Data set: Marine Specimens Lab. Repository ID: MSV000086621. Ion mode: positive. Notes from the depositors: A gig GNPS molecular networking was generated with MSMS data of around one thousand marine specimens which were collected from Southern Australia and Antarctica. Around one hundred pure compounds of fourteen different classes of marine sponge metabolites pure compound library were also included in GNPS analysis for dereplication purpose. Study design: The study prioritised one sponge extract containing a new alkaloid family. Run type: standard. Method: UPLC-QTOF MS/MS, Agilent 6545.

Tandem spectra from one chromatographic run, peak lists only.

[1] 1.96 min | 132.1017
strong (>30%): 105.959

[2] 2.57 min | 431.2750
strong (>30%): 115.022 121.104 125.018 131.084 159.112 180.098 235.103 255.162 281.233 431.271

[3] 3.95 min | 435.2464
strong (>30%): 102.963 117.949 146.950
medium (5-30%): 147.953
weak (<5%): 103.968 116.945 118.951 122.994 185.078 187.091

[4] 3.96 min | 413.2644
strong (>30%): 122.992 124.972 125.977
medium (5-30%): 133.048 145.047 160.957 179.002 189.103 246.109 283.141

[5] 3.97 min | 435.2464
strong (>30%): 102.964 117.951
medium (5-30%): 116.942 146.951 147.949
weak (<5%): 131.164

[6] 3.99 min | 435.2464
strong (>30%): 103.012 117.998
medium (5-30%): 104.013 147.001 148.002
weak (<5%): 116.991 269.111 346.067

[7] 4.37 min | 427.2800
strong (>30%): 123.041 139.038
medium (5-30%): 119.085 124.047 140.036 253.145 283.194 325.209
weak (<5%): 137.061

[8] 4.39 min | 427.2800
strong (>30%): 123.040 139.038
medium (5-30%): 106.072 124.047 125.054 138.030 161.093
